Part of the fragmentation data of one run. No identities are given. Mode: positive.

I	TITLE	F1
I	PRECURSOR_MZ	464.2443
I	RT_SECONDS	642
mz | Abundance
229.0862 | 47
233.1047 | 40
256.0579 | 46
287.0738 | 43
288.0861 | 151
294.0887 | 39
300.0914 | 44
301.0857 | 39
302.1188 | 38
303.1096 | 39
315.1087 | 39
326.1031 | 38
338.1111 | 37
378.1281 | 46
407.2577 | 43
434.1974 | 215
448.2112 | 50
464.2447 | 999

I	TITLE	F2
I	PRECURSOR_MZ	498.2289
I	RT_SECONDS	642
mz | Abundance
189.0533 | 83
215.1417 | 99
229.0534 | 112
251.0672 | 193
259.0970 | 231
268.9930 | 83
310.0707 | 115
310.1045 | 463
324.0887 | 133
338.1055 | 999
339.1238 | 327
340.1135 | 140
415.3243 | 101
495.2030 | 103
495.2545 | 268
495.3420 | 96
496.2702 | 144
498.2229 | 470

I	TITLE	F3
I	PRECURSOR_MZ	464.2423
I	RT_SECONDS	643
mz | Abundance
109.1025 | 110
156.0934 | 66
189.0493 | 80
201.0586 | 115
243.1083 | 81
258.0811 | 74
270.0397 | 62
282.0726 | 91
286.0669 | 108
288.0866 | 116
313.0077 | 60
322.1003 | 73
326.0960 | 181
347.6582 | 58
416.0901 | 60
434.2011 | 125
461.3623 | 111
464.2463 | 999

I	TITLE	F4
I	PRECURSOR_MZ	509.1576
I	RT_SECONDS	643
mz | Abundance
83.0836 | 95
137.0536 | 76
227.0746 | 104
242.1167 | 76
251.0698 | 495
252.0698 | 122
261.1247 | 75
265.0832 | 218
266.0832 | 130
281.0785 | 875
281.2806 | 73
282.0824 | 237
283.2605 | 76
467.3413 | 75
506.2929 | 177
507.1776 | 999
507.3094 | 142
507.3948 | 210

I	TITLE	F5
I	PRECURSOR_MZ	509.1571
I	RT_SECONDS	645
mz | Abundance
161.1311 | 88
251.0728 | 280
251.1296 | 71
263.1265 | 68
265.0473 | 76
265.0831 | 360
266.0911 | 80
269.0785 | 110
281.0789 | 739
282.0789 | 68
283.2604 | 67
299.0849 | 166
300.0925 | 68
383.1858 | 69
422.3261 | 77
489.2830 | 65
507.1793 | 999
507.4019 | 186

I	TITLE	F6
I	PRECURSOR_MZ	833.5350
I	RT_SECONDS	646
mz | Abundance
95.0862 | 31
121.0271 | 45
127.0381 | 32
137.0938 | 82
159.1140 | 41
161.1314 | 67
191.1054 | 41
233.1239 | 57
259.0947 | 33
396.2566 | 57
523.3267 | 46
551.2803 | 97
575.5015 | 122
576.5002 | 70
829.5052 | 36
831.4734 | 51
831.5622 | 42
833.5382 | 999

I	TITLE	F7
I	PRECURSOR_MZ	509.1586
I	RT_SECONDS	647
mz | Abundance
134.0619 | 80
167.0976 | 76
214.1740 | 94
219.1761 | 78
249.1082 | 80
251.0668 | 437
255.0652 | 91
265.0831 | 517
281.0792 | 915
282.0848 | 187
283.2652 | 107
299.0949 | 145
300.0950 | 76
421.3112 | 135
475.2433 | 133
507.1751 | 999
507.2281 | 83
507.4068 | 219

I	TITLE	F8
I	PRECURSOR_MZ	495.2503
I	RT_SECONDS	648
mz | Abundance
162.9844 | 24
229.0831 | 33
237.8560 | 23
251.0680 | 35
265.0833 | 245
266.0872 | 28
267.0963 | 68
271.1746 | 24
310.0995 | 35
324.0803 | 43
335.1264 | 404
336.1302 | 97
337.1366 | 27
338.0922 | 42
353.1425 | 43
440.1977 | 24
493.1537 | 31
495.2497 | 999

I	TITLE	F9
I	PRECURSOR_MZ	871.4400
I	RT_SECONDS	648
mz | Abundance
121.0321 | 163
177.1265 | 159
265.0799 | 254
291.0996 | 999
307.0140 | 163
319.0897 | 175
400.1348 | 165
439.1194 | 413
459.2088 | 257
507.1739 | 338
508.1823 | 866
509.1892 | 443
619.2669 | 427
633.4062 | 171
703.3317 | 460
745.4564 | 290
868.4892 | 159
871.4365 | 261

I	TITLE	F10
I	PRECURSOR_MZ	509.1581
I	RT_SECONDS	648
mz | Abundance
93.0149 | 82
100.0848 | 72
185.0557 | 69
211.0764 | 82
225.1561 | 68
232.0681 | 69
251.0684 | 385
265.0844 | 346
269.0748 | 65
281.0753 | 999
282.0818 | 269
299.0894 | 411
310.0757 | 85
422.3126 | 69
506.3934 | 69
507.1812 | 796
507.3273 | 75
507.4033 | 260

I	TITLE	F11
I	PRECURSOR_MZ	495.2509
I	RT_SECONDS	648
mz | Abundance
112.9952 | 15
137.0562 | 19
137.1313 | 14
213.0505 | 30
227.0848 | 16
246.1322 | 17
251.0721 | 32
252.0740 | 25
265.0820 | 79
267.0954 | 28
335.1248 | 302
336.1309 | 117
338.0960 | 18
339.1117 | 18
372.0572 | 20
493.2321 | 19
493.3536 | 41
495.2505 | 999

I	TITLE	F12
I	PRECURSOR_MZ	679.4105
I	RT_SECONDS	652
mz | Abundance
81.0700 | 38
121.0283 | 277
166.0497 | 133
180.0797 | 246
181.0885 | 655
182.0921 | 117
196.1128 | 769
197.1131 | 127
210.1295 | 38
233.1120 | 47
240.1378 | 84
266.1540 | 67
302.1531 | 59
330.1488 | 36
398.2085 | 37
466.2953 | 49
482.2956 | 42
679.4102 | 999

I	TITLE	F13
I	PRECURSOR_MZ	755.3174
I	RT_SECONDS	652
mz | Abundance
135.1134 | 41
137.0556 | 45
190.0596 | 43
227.0309 | 55
255.1009 | 45
259.0903 | 52
275.0853 | 47
304.2689 | 70
325.1340 | 46
327.1595 | 46
334.1196 | 235
335.1244 | 133
336.1351 | 44
340.1157 | 43
403.1879 | 741
404.1952 | 256
751.4839 | 48
755.3183 | 999

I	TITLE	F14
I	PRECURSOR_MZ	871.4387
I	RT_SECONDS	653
mz | Abundance
191.1029 | 183
265.0825 | 351
291.0988 | 999
292.1042 | 161
377.1726 | 239
393.1690 | 135
400.1302 | 128
439.1176 | 672
440.1203 | 128
459.2155 | 350
507.1816 | 212
508.1880 | 694
509.1899 | 379
510.1878 | 128
537.1913 | 155
619.2657 | 406
703.3229 | 266
871.4351 | 131

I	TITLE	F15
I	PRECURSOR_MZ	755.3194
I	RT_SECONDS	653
mz | Abundance
126.0282 | 49
146.1054 | 53
189.0535 | 53
203.1770 | 50
223.0884 | 69
227.0355 | 100
261.1808 | 75
311.1271 | 65
322.2670 | 54
334.1152 | 297
335.1264 | 213
336.1278 | 68
403.1848 | 323
404.1885 | 143
495.2516 | 63
752.4337 | 82
753.5034 | 101
755.3223 | 999

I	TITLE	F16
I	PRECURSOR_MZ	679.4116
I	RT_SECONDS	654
mz | Abundance
121.0285 | 174
161.1334 | 32
166.0508 | 44
168.0804 | 26
180.0820 | 49
181.0887 | 320
182.0916 | 39
196.1126 | 354
197.1156 | 50
210.1283 | 26
220.1003 | 24
240.1409 | 28
266.1540 | 29
302.1016 | 31
330.1499 | 40
480.3116 | 24
676.4557 | 23
679.4128 | 999

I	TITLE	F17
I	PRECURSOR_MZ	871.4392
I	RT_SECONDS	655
mz | Abundance
265.0826 | 269
291.0982 | 999
292.1004 | 160
319.0947 | 126
439.1153 | 482
440.1226 | 165
459.2167 | 560
507.1830 | 160
508.1870 | 881
509.1893 | 382
537.1854 | 183
619.2646 | 409
620.2706 | 173
676.2873 | 130
703.3221 | 350
869.4722 | 144
869.5624 | 123
871.4363 | 186

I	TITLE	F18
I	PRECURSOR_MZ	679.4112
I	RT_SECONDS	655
mz | Abundance
121.0279 | 658
181.0874 | 397
196.1121 | 913
199.1088 | 207
286.0753 | 198
302.1006 | 214
330.1459 | 142
338.1361 | 135
423.3277 | 140
434.1901 | 147
480.3111 | 156
494.3066 | 142
553.5026 | 156
675.4352 | 180
676.2803 | 271
676.4473 | 185
677.3800 | 162
679.4066 | 999

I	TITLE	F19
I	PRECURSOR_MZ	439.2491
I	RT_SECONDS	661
mz | Abundance
116.0717 | 137
135.0779 | 87
137.0584 | 75
140.0771 | 85
147.0804 | 83
171.0482 | 92
189.0550 | 96
201.1662 | 81
203.1806 | 96
209.0847 | 83
230.0589 | 77
257.1890 | 90
279.1857 | 81
281.1328 | 110
325.0668 | 90
378.2188 | 79
437.2202 | 275
439.2473 | 999

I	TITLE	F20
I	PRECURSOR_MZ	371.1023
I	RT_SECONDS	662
mz | Abundance
129.0570 | 130
178.0618 | 163
209.0340 | 137
209.0804 | 236
209.1078 | 146
244.0755 | 137
267.1159 | 133
268.0680 | 137
268.9965 | 176
281.1080 | 133
285.0063 | 246
289.0730 | 130
313.0905 | 170
337.7149 | 140
355.0732 | 999
369.1418 | 373
369.1917 | 176
369.3430 | 156

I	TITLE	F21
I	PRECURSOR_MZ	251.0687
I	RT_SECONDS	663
mz | Abundance
137.0595 | 65
163.0399 | 91
163.0731 | 49
171.8516 | 68
183.0655 | 91
217.0836 | 58
226.8784 | 72
234.1281 | 72
235.0975 | 79
245.0400 | 70
251.0670 | 999

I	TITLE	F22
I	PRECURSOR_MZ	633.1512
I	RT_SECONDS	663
mz | Abundance
105.0723 | 140
161.1325 | 168
196.1104 | 152
250.1632 | 315
252.1768 | 559
253.1824 | 183
310.1049 | 741
311.1064 | 140
338.1031 | 999
339.1034 | 254
390.1298 | 138
412.2452 | 147
521.2106 | 174
589.2710 | 969
590.2682 | 548
591.2840 | 195
631.4388 | 161
633.1506 | 535

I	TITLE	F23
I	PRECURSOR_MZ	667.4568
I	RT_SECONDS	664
mz | Abundance
81.0313 | 65
125.0535 | 40
161.1366 | 60
163.1518 | 40
243.1710 | 97
251.0678 | 116
265.0866 | 140
267.0608 | 58
333.2068 | 141
345.2396 | 343
346.2424 | 42
389.2346 | 97
507.1783 | 93
508.1725 | 52
664.4952 | 52
665.4210 | 168
665.5231 | 45
667.4599 | 999

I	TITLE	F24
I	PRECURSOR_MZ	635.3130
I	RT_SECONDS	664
mz | Abundance
173.0610 | 156
182.0947 | 242
196.1060 | 211
250.1585 | 160
252.1742 | 250
280.0609 | 301
310.1077 | 629
311.1152 | 165
338.1021 | 999
339.1068 | 349
340.1155 | 343
589.2743 | 889
590.2787 | 325
591.2867 | 160
633.1527 | 451
633.3058 | 171
633.4849 | 252
635.3182 | 569

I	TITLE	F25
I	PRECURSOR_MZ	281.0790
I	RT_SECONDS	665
mz | Abundance
81.0668 | 160
82.0725 | 164
86.0582 | 142
107.0856 | 120
122.9623 | 138
127.0516 | 164
139.9808 | 164
153.1332 | 133
156.1370 | 160
205.1897 | 142
208.0689 | 138
209.0138 | 151
241.1698 | 151
249.0944 | 120
258.9023 | 138
272.0895 | 258
279.1552 | 146
281.0790 | 999

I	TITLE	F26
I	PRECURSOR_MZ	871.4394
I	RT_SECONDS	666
mz | Abundance
143.0087 | 111
265.0841 | 215
291.0995 | 948
292.1001 | 172
439.1137 | 755
440.1056 | 123
459.2154 | 524
460.2221 | 193
461.2290 | 219
507.1741 | 126
508.1891 | 999
509.1897 | 239
537.1904 | 313
619.2585 | 206
703.3316 | 186
867.5210 | 117
868.5328 | 114
871.4358 | 190

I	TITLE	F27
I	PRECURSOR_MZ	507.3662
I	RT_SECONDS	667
mz | Abundance
124.0841 | 56
179.0686 | 58
189.0807 | 62
229.0820 | 58
230.0778 | 60
251.0722 | 387
265.0844 | 215
266.0886 | 54
281.0803 | 353
282.0862 | 61
283.0891 | 76
299.0929 | 236
314.1040 | 49
322.1033 | 65
495.0822 | 54
505.3749 | 87
505.4146 | 50
507.3674 | 999

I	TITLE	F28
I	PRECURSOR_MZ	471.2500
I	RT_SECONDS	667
mz | Abundance
149.1347 | 35
203.0339 | 37
215.0696 | 30
217.0483 | 31
229.0893 | 117
239.0708 | 58
243.1008 | 80
245.1211 | 41
259.0941 | 48
271.0903 | 34
313.1458 | 202
387.1542 | 130
402.1804 | 328
403.1862 | 616
404.1889 | 131
419.2074 | 30
420.1882 | 34
471.2494 | 999

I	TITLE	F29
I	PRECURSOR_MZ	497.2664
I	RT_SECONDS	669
mz | Abundance
90.0538 | 56
151.0356 | 59
169.1209 | 80
207.0285 | 52
233.1532 | 51
237.1066 | 87
239.1280 | 61
243.0569 | 57
251.0655 | 120
252.0751 | 80
259.0942 | 102
267.0979 | 187
281.2433 | 66
311.1761 | 52
381.2123 | 84
494.1674 | 56
495.2999 | 79
497.2667 | 999

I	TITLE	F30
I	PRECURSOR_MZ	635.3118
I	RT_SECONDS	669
mz | Abundance
107.0851 | 167
121.0246 | 172
227.0290 | 150
229.0894 | 150
310.1065 | 428
311.0887 | 143
317.1850 | 157
324.1283 | 182
338.0999 | 869
339.1110 | 251
405.3135 | 337
560.2252 | 138
589.2738 | 598
590.2681 | 500
633.1505 | 300
633.2934 | 150
633.4938 | 804
635.3080 | 999

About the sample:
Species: Citrus sinensis
MS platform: maXis 4G
Preparation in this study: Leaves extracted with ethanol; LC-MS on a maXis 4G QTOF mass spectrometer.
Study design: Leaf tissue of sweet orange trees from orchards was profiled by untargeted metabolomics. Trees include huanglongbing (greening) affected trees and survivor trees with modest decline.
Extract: ethanol
Material: leaf
Method: maXis 4G LC-MS
Project: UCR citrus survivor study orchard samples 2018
